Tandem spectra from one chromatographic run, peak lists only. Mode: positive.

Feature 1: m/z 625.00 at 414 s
big peaks (> 40 %) | 149.023; 289.189; 453.115
mid-size peaks (10–40 %) | 189.055; 207.066; 265.108; 290.192; 297.040; 355.081; 413.123; 454.119; 475.098
small peaks (≤ 10 %) | 121.029; 272.238; 298.044; 445.277; 475.229; 511.158

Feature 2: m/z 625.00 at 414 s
big peaks (> 40 %) | 289.189; 453.115
mid-size peaks (10–40 %) | 149.023; 189.055; 207.065; 290.192; 297.039; 355.081; 413.123; 454.118; 475.097
small peaks (≤ 10 %) | 121.029; 236.144; 265.107; 272.237; 284.237; 445.276; 511.157

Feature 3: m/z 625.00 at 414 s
big peaks (> 40 %) | 289.189
mid-size peaks (10–40 %) | 149.023; 207.065; 290.192; 297.039; 355.081; 453.115
small peaks (≤ 10 %) | 189.055; 236.143; 265.107; 272.237; 284.237; 327.141; 413.123; 445.277; 454.118; 475.097; 511.157

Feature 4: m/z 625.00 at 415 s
big peaks (> 40 %) | 289.189
mid-size peaks (10–40 %) | 149.023; 207.066; 290.192; 297.040; 453.115; 511.157
small peaks (≤ 10 %) | 189.055; 236.143; 265.107; 272.237; 284.237; 327.142; 355.081; 413.123; 445.276; 454.118; 475.097

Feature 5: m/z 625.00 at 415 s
big peaks (> 40 %) | 289.189
mid-size peaks (10–40 %) | 149.024; 207.066; 290.192; 297.040; 327.142; 453.115; 511.158
small peaks (≤ 10 %) | 121.029; 189.055; 236.143; 265.108; 272.237; 284.238; 355.081; 413.124; 454.119; 475.098

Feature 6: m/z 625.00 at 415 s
big peaks (> 40 %) | 149.024; 289.189; 453.115
mid-size peaks (10–40 %) | 189.055; 207.065; 265.107; 290.192; 297.040; 327.142; 355.082; 413.124; 454.119; 475.097; 511.158
small peaks (≤ 10 %) | 121.029; 272.237; 284.237; 579.370

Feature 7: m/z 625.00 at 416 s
big peaks (> 40 %) | 149.023; 289.189; 453.115
mid-size peaks (10–40 %) | 121.028; 189.055; 207.065; 265.108; 290.192; 297.039; 327.142; 355.081; 413.123; 454.119; 475.097
small peaks (≤ 10 %) | 272.237; 284.237; 511.158; 579.371

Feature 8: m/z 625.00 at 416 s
big peaks (> 40 %) | 149.023; 289.189; 453.115
mid-size peaks (10–40 %) | 121.029; 189.055; 207.065; 265.108; 297.039; 327.141; 355.081; 413.123; 454.118; 475.097
small peaks (≤ 10 %) | 229.047; 272.237; 284.238; 290.191; 579.370

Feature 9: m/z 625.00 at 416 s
big peaks (> 40 %) | 149.023; 453.115
mid-size peaks (10–40 %) | 189.055; 207.065; 265.108; 289.189; 297.040; 327.142; 355.081; 413.124; 454.119; 475.097
small peaks (≤ 10 %) | 121.029; 229.047; 268.207; 272.238; 284.238; 579.371

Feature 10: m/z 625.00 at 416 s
big peaks (> 40 %) | 149.023; 453.116
mid-size peaks (10–40 %) | 189.055; 207.065; 265.108; 284.238; 289.189; 297.040; 327.142; 355.081; 413.123; 454.119; 475.098
small peaks (≤ 10 %) | 121.029; 229.048; 268.206; 272.237; 579.371

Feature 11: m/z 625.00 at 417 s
big peaks (> 40 %) | 149.024; 453.116
mid-size peaks (10–40 %) | 121.029; 189.055; 207.065; 265.107; 272.237; 284.238; 289.189; 297.040; 355.082; 413.124; 454.119; 475.098; 579.371
small peaks (≤ 10 %) | 268.206; 327.142; 535.346

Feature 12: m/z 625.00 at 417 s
big peaks (> 40 %) | 149.024; 453.116
mid-size peaks (10–40 %) | 121.029; 189.056; 207.066; 236.144; 265.107; 272.238; 284.238; 297.040; 355.082; 413.124; 454.119; 475.097; 579.371
small peaks (≤ 10 %) | 266.192; 286.253; 535.345

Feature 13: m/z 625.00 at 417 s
big peaks (> 40 %) | 149.024; 453.116
mid-size peaks (10–40 %) | 121.029; 189.055; 207.065; 265.107; 272.238; 284.238; 286.253; 297.040; 355.081; 413.124; 454.119; 475.098; 579.370
small peaks (≤ 10 %) | 236.144; 266.191; 535.345

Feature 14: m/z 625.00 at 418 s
big peaks (> 40 %) | 149.023; 453.116
mid-size peaks (10–40 %) | 121.029; 189.055; 207.066; 222.128; 236.143; 265.107; 268.206; 272.238; 284.237; 286.253; 297.040; 355.082; 413.124; 454.119; 475.098; 579.372

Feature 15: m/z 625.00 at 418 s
big peaks (> 40 %) | 149.023; 207.066; 453.115
mid-size peaks (10–40 %) | 189.055; 222.128; 225.197; 252.176; 268.206; 272.237; 284.237; 286.254; 297.040; 355.081; 413.124; 454.119; 475.098; 579.370; 623.398

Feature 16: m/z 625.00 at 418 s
big peaks (> 40 %) | 149.023; 207.066; 225.196; 453.116
mid-size peaks (10–40 %) | 100.113; 222.128; 252.175; 266.191; 268.206; 272.237; 284.237; 286.253; 297.039; 355.082; 454.120; 535.345; 579.370; 623.398

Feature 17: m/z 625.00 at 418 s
big peaks (> 40 %) | 100.113; 149.024; 222.128; 225.197; 268.207; 272.238; 284.238; 453.117
mid-size peaks (10–40 %) | 84.081; 143.118; 207.066; 254.191; 266.191; 286.254; 373.199; 469.148; 579.370; 623.398

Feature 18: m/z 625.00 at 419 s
big peaks (> 40 %) | 100.112; 222.128; 225.196; 268.206; 373.199; 469.148
mid-size peaks (10–40 %) | 84.081; 143.118; 149.024; 207.065; 254.191; 266.190; 272.238; 284.238; 286.254; 453.116; 579.371; 623.398

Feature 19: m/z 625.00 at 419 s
big peaks (> 40 %) | 100.112; 225.197; 373.198; 469.147
mid-size peaks (10–40 %) | 84.081; 143.118; 149.024; 222.128; 254.191; 266.190; 268.206; 272.238; 284.237; 286.252; 531.256; 535.345; 579.370; 623.397

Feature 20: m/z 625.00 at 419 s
big peaks (> 40 %) | 100.112; 225.197; 268.206; 373.199; 469.147
mid-size peaks (10–40 %) | 84.960; 143.118; 222.128; 254.190; 266.191; 272.238; 284.237; 286.253; 299.174; 497.143; 531.257; 579.371; 623.397

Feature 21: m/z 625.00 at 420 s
big peaks (> 40 %) | 225.196; 373.198; 469.147; 531.256
mid-size peaks (10–40 %) | 100.112; 143.118; 222.127; 254.190; 266.190; 268.206; 272.237; 284.237; 286.253; 299.173; 374.203; 497.142; 579.371; 623.396

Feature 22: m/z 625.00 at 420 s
big peaks (> 40 %) | 225.197; 284.238; 373.199; 469.148; 531.256
mid-size peaks (10–40 %) | 100.113; 149.024; 201.047; 222.128; 254.191; 266.191; 268.206; 272.238; 286.254; 374.203; 497.143; 579.371; 623.396

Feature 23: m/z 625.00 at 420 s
big peaks (> 40 %) | 284.237; 373.199; 497.142; 531.257
mid-size peaks (10–40 %) | 84.960; 100.112; 225.197; 252.176; 254.190; 266.191; 268.206; 272.237; 286.252; 469.148; 535.345; 579.371; 587.284; 623.398

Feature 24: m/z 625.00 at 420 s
big peaks (> 40 %) | 266.191; 268.207; 272.239; 284.238; 286.254; 373.198; 497.143; 531.257; 623.398
mid-size peaks (10–40 %) | 84.960; 149.024; 207.066; 252.176; 254.191; 280.207; 282.223; 579.370; 587.284

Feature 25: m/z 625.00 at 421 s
big peaks (> 40 %) | 252.174; 266.191; 268.206; 272.238; 284.237; 286.254; 373.199; 497.143; 531.257; 623.396
mid-size peaks (10–40 %) | 84.960; 207.066; 254.190; 254.248; 282.222; 298.253; 579.371; 587.283

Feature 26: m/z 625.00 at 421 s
big peaks (> 40 %) | 84.960; 252.175; 254.191; 266.191; 268.206; 272.238; 282.222; 284.237; 286.252; 531.256; 579.371; 623.397
mid-size peaks (10–40 %) | 201.047; 254.249; 279.094; 280.206; 298.254; 587.282

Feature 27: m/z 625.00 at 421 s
big peaks (> 40 %) | 84.960; 201.047; 252.175; 254.190; 266.191; 268.207; 272.239; 279.095; 282.222; 284.237; 286.253; 491.259; 531.258; 579.371; 587.284; 623.397
mid-size peaks (10–40 %) | 298.254; 485.235

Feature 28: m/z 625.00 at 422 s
big peaks (> 40 %) | 84.960; 252.175; 266.191; 268.207; 270.242; 272.239; 282.221; 284.239; 286.254; 531.259
mid-size peaks (10–40 %) | 116.071; 201.047; 254.191; 279.095; 298.254; 305.181; 579.371; 623.398

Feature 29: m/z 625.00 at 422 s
big peaks (> 40 %) | 116.070; 252.175; 266.190; 270.241; 272.238; 284.237; 286.253; 330.265; 491.241
mid-size peaks (10–40 %) | 84.960; 254.190; 268.206; 282.222; 298.254; 485.238; 531.257; 579.370; 623.397

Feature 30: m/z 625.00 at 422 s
big peaks (> 40 %) | 116.071; 270.242; 330.265; 491.239
mid-size peaks (10–40 %) | 84.960; 201.047; 252.175; 254.190; 266.191; 268.206; 272.239; 279.094; 282.222; 284.237; 286.253; 298.253; 579.370; 623.397

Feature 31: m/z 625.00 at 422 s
big peaks (> 40 %) | 116.071; 270.242; 330.265; 491.239
mid-size peaks (10–40 %) | 84.960; 252.175; 254.191; 266.191; 268.206; 271.245; 272.238; 280.207; 284.238; 286.254; 298.254; 429.189; 579.371; 623.396

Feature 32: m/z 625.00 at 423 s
big peaks (> 40 %) | 116.071; 270.242; 330.264; 491.239
mid-size peaks (10–40 %) | 84.959; 201.047; 252.175; 254.191; 266.191; 268.206; 271.246; 272.238; 284.237; 286.253; 298.253; 429.188; 579.370; 623.396

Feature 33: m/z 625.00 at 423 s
big peaks (> 40 %) | 116.071; 270.242; 330.264; 491.239
mid-size peaks (10–40 %) | 84.960; 252.175; 254.190; 266.190; 268.206; 272.238; 279.094; 280.206; 284.237; 286.253; 298.254; 429.188; 583.272; 623.397

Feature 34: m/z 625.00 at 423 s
big peaks (> 40 %) | 116.071; 266.190; 270.242; 284.237; 330.265; 429.189; 491.239
mid-size peaks (10–40 %) | 84.960; 252.175; 254.191; 268.206; 272.238; 286.253; 298.254; 357.204; 579.371; 583.275; 623.397

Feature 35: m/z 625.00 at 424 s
big peaks (> 40 %) | 84.960; 116.071; 201.047; 238.161; 240.233; 248.144; 252.176; 254.191; 266.191; 268.206; 270.240; 272.238; 284.238; 286.254; 357.204; 429.188; 491.240; 623.397

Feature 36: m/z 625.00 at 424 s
big peaks (> 40 %) | 240.232; 266.191; 284.238; 286.253; 429.189
mid-size peaks (10–40 %) | 84.960; 207.066; 238.159; 248.144; 254.191; 265.107; 268.206; 272.237; 282.222; 298.253; 357.204; 491.240; 511.158

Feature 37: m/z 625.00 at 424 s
big peaks (> 40 %) | 240.233
mid-size peaks (10–40 %) | 84.960; 207.066; 238.159; 241.236; 248.144; 252.175; 254.190; 265.108; 266.191; 268.206; 272.238; 274.254; 284.237; 286.253; 298.253; 429.189; 511.158

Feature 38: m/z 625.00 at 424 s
big peaks (> 40 %) | 240.233; 511.158
mid-size peaks (10–40 %) | 149.024; 207.065; 241.236; 252.176; 254.191; 265.107; 266.191; 272.238; 284.238; 286.253; 298.254; 429.188; 512.161
small peaks (≤ 10 %) | 84.960; 268.206; 282.222

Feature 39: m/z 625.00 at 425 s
big peaks (> 40 %) | 240.233; 511.158
mid-size peaks (10–40 %) | 207.065; 241.236; 265.108; 266.191; 284.238; 286.252; 512.161
small peaks (≤ 10 %) | 84.960; 149.024; 201.047; 252.175; 254.190; 268.206; 272.237; 345.251; 365.277

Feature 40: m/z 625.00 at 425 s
big peaks (> 40 %) | 240.233; 265.107; 511.157
mid-size peaks (10–40 %) | 149.024; 207.065; 241.235; 266.191; 284.237; 286.253; 512.160
small peaks (≤ 10 %) | 201.047; 252.175; 254.190; 268.206; 272.238; 345.251; 365.277; 509.141

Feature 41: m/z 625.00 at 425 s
big peaks (> 40 %) | 240.233; 265.107; 511.157
mid-size peaks (10–40 %) | 149.024; 207.066; 222.128; 241.236; 252.176; 266.190; 284.238; 286.253; 365.278; 509.142; 512.161
small peaks (≤ 10 %) | 254.191; 268.206; 272.237; 345.252

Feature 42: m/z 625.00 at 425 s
big peaks (> 40 %) | 240.232; 265.107; 511.157
mid-size peaks (10–40 %) | 84.960; 149.024; 207.066; 222.128; 241.236; 252.176; 266.190; 268.206; 272.238; 284.238; 286.253; 298.253; 509.142; 512.161; 587.283

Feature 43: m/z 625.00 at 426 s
big peaks (> 40 %) | 222.128; 240.232; 265.108; 509.142; 511.158
mid-size peaks (10–40 %) | 149.024; 207.065; 252.176; 266.191; 268.206; 272.237; 284.237; 286.253; 298.254; 317.183; 343.188; 508.290; 587.283

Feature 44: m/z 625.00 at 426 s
big peaks (> 40 %) | 222.128; 240.233; 265.108; 284.237; 286.253; 317.184; 509.141; 511.157; 587.283
mid-size peaks (10–40 %) | 149.023; 207.065; 252.175; 266.190; 268.206; 272.238; 298.254; 343.187; 508.289

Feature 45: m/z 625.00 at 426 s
big peaks (> 40 %) | 222.128; 265.107; 317.184; 509.142; 511.158; 587.282
mid-size peaks (10–40 %) | 149.023; 207.066; 223.132; 240.233; 266.190; 284.237; 286.253; 298.255; 343.188; 411.163; 565.191; 587.171

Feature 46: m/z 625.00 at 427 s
big peaks (> 40 %) | 222.128; 317.183; 511.157; 587.172; 587.282
mid-size peaks (10–40 %) | 91.054; 149.023; 207.065; 223.132; 236.144; 265.107; 266.190; 284.237; 286.253; 343.189; 411.163; 509.141; 565.191

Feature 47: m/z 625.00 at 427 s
big peaks (> 40 %) | 149.024; 222.128; 265.108; 411.162; 511.157; 565.190; 587.172
mid-size peaks (10–40 %) | 91.054; 207.065; 236.144; 279.094; 284.238; 286.253; 298.254; 317.184; 451.100; 509.142; 587.284

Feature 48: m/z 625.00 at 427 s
big peaks (> 40 %) | 149.023; 207.065; 222.128; 265.107; 286.253; 411.162; 451.100; 511.157; 565.190; 587.172
mid-size peaks (10–40 %) | 221.120; 236.143; 284.237; 298.254; 317.184; 373.199; 512.161; 587.283

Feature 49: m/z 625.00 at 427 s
big peaks (> 40 %) | 149.024; 207.065; 222.128; 265.107; 411.162; 451.099; 511.158; 587.172
mid-size peaks (10–40 %) | 221.120; 236.143; 266.191; 284.237; 286.253; 298.252; 373.199; 512.161; 565.190; 587.282

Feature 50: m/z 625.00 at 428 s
big peaks (> 40 %) | 149.023; 207.065; 222.128; 265.107; 451.100; 511.158
mid-size peaks (10–40 %) | 84.960; 201.047; 221.120; 236.144; 284.238; 286.253; 298.253; 411.162; 512.160; 565.190; 587.172; 587.283

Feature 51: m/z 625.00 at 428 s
big peaks (> 40 %) | 149.024; 207.066; 265.108; 451.100; 511.158
mid-size peaks (10–40 %) | 84.960; 201.047; 222.128; 236.143; 240.175; 256.263; 266.191; 284.237; 286.253; 298.253; 411.163; 509.142; 512.160

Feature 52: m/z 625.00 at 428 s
big peaks (> 40 %) | 149.023; 207.066; 265.108; 286.253; 511.158
mid-size peaks (10–40 %) | 84.960; 201.047; 222.127; 236.144; 240.175; 256.264; 266.191; 268.207; 284.237; 298.253; 411.163; 451.100; 512.162

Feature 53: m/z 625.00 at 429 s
big peaks (> 40 %) | 149.024; 207.066; 256.264; 265.107; 286.253; 511.157
mid-size peaks (10–40 %) | 84.960; 201.047; 222.129; 252.175; 254.191; 266.191; 268.206; 279.094; 284.238; 298.253; 451.100; 529.262

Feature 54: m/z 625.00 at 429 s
big peaks (> 40 %) | 149.024; 207.066; 254.190; 256.264; 265.107; 266.190; 284.238; 286.253; 298.253; 511.157
mid-size peaks (10–40 %) | 84.960; 201.047; 252.175; 268.206; 272.238; 279.094; 280.206; 451.100

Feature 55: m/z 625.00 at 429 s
big peaks (> 40 %) | 84.960; 149.024; 201.046; 207.066; 252.175; 254.191; 256.264; 265.107; 266.190; 279.094; 280.207; 284.237; 286.253; 298.252; 511.157
mid-size peaks (10–40 %) | 268.206; 395.168; 425.164

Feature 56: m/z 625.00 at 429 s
big peaks (> 40 %) | 84.960; 149.024; 201.047; 207.065; 254.191; 256.264; 265.107; 266.191; 268.207; 279.093; 280.206; 284.237; 286.253; 298.253; 411.164; 511.158; 573.288
mid-size peaks (10–40 %) | 395.169

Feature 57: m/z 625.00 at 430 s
big peaks (> 40 %) | 84.960; 207.066; 254.190; 265.107; 266.191; 268.207; 279.094; 280.206; 284.237; 286.252; 298.252; 411.163; 511.158
mid-size peaks (10–40 %) | 149.023; 201.047; 252.174; 282.222; 395.167

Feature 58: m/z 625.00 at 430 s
big peaks (> 40 %) | 84.960; 201.046; 207.065; 254.190; 265.108; 266.191; 268.207; 279.094; 280.205; 282.223; 284.237; 286.253; 298.253; 411.163; 511.158
mid-size peaks (10–40 %) | 252.174; 272.239; 288.287

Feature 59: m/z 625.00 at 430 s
big peaks (> 40 %) | 84.960; 254.191; 265.107; 268.206; 284.238; 286.253; 298.253; 411.164; 511.157
mid-size peaks (10–40 %) | 201.047; 207.065; 266.192; 272.238; 279.093; 280.206; 282.222; 377.230; 623.399

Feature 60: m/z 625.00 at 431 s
big peaks (> 40 %) | 84.960; 207.066; 254.191; 265.108; 268.207; 279.095; 280.205; 284.237; 286.253; 298.254; 411.163; 511.158
mid-size peaks (10–40 %) | 201.046; 236.145; 266.191; 282.222; 373.198; 623.399

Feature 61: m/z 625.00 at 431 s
big peaks (> 40 %) | 84.960; 201.047; 207.066; 214.253; 254.190; 265.107; 266.192; 268.207; 279.095; 280.207; 284.238; 286.253; 298.252; 411.162; 511.158
mid-size peaks (10–40 %) | 236.144; 282.222; 623.397

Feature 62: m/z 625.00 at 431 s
big peaks (> 40 %) | 214.253
mid-size peaks (10–40 %) | 84.960; 201.048; 207.067; 254.191; 265.108; 266.191; 268.206; 272.238; 279.094; 280.207; 284.237; 286.253; 298.252; 331.152; 411.163; 511.158; 573.288

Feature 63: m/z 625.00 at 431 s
big peaks (> 40 %) | 214.253
mid-size peaks (10–40 %) | 84.959; 201.047; 215.257; 268.207; 279.093; 284.237; 286.253; 298.253; 331.152
small peaks (≤ 10 %) | 236.144; 254.191; 265.109; 266.191; 280.207; 411.164; 573.289; 623.397

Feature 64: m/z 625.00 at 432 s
big peaks (> 40 %) | 214.254
mid-size peaks (10–40 %) | 215.256; 286.253; 298.253; 331.152
small peaks (≤ 10 %) | 84.960; 149.024; 201.047; 207.066; 254.191; 265.108; 266.191; 268.206; 279.094; 280.206; 284.238; 573.288; 623.398

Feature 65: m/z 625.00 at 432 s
big peaks (> 40 %) | 214.253
mid-size peaks (10–40 %) | 215.256; 286.253; 331.152
small peaks (≤ 10 %) | 84.960; 149.023; 201.047; 252.175; 254.191; 265.108; 266.190; 268.206; 272.237; 279.093; 280.206; 284.238; 298.253; 573.289

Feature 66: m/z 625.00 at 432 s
big peaks (> 40 %) | 214.253
mid-size peaks (10–40 %) | 215.257; 286.254; 298.253; 331.152
small peaks (≤ 10 %) | 84.960; 149.024; 201.046; 207.066; 254.191; 265.107; 266.191; 268.207; 279.094; 280.207; 284.238; 296.239; 511.160

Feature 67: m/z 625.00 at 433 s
big peaks (> 40 %) | 214.253
mid-size peaks (10–40 %) | 84.960; 201.047; 215.257; 254.191; 266.191; 279.094; 284.238; 286.253; 298.253; 331.152
small peaks (≤ 10 %) | 149.024; 207.066; 268.207; 280.208; 296.237; 511.158; 513.265

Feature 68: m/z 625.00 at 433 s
big peaks (> 40 %) | 214.253
mid-size peaks (10–40 %) | 84.960; 201.046; 207.065; 215.257; 254.190; 266.191; 268.206; 279.094; 280.206; 284.238; 286.254; 298.253; 331.152; 491.237; 511.158; 513.267
small peaks (≤ 10 %) | 296.238

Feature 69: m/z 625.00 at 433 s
big peaks (> 40 %) | 214.253; 254.190; 286.253; 298.253; 491.238; 513.266
mid-size peaks (10–40 %) | 84.960; 201.047; 266.191; 268.207; 279.094; 280.206; 284.238; 301.188; 411.163; 423.363; 441.372; 511.158

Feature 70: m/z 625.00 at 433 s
big peaks (> 40 %) | 491.238
mid-size peaks (10–40 %) | 84.960; 214.253; 254.190; 266.190; 279.094; 280.206; 284.237; 286.253; 298.253; 301.189; 358.228; 411.163; 423.362; 441.373; 492.240; 513.266; 599.393

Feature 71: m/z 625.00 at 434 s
big peaks (> 40 %) | 441.373; 491.237
mid-size peaks (10–40 %) | 254.191; 286.253; 298.253; 301.190; 358.228; 423.362; 424.366; 442.377; 492.240; 599.394
small peaks (≤ 10 %) | 214.253; 266.191; 359.231; 411.162; 513.268; 617.404

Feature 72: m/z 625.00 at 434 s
big peaks (> 40 %) | 358.228; 423.362; 441.372; 491.237
mid-size peaks (10–40 %) | 359.231; 424.365; 442.376; 492.240; 599.394; 600.398; 617.405
small peaks (≤ 10 %) | 237.113; 254.191; 286.253; 301.189; 405.351; 491.743; 581.383

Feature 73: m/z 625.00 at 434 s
big peaks (> 40 %) | 358.228; 423.362; 441.372; 491.237
mid-size peaks (10–40 %) | 359.231; 424.366; 442.376; 492.240; 599.394; 600.398; 617.404
small peaks (≤ 10 %) | 237.113; 254.191; 342.196; 405.351; 491.744; 581.383; 605.441

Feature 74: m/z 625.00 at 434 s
big peaks (> 40 %) | 358.228; 441.373; 491.237
mid-size peaks (10–40 %) | 359.231; 423.362; 424.366; 442.376; 492.240; 599.394
small peaks (≤ 10 %) | 237.114; 342.197; 343.202; 358.420; 405.352; 581.384; 600.398; 605.441; 617.404

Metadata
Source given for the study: cover crops
Material: root exudate
Setting: hydroponic
Method: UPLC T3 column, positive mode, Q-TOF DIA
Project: CoverCrop RootExudates LCMS/MS DIA
Repository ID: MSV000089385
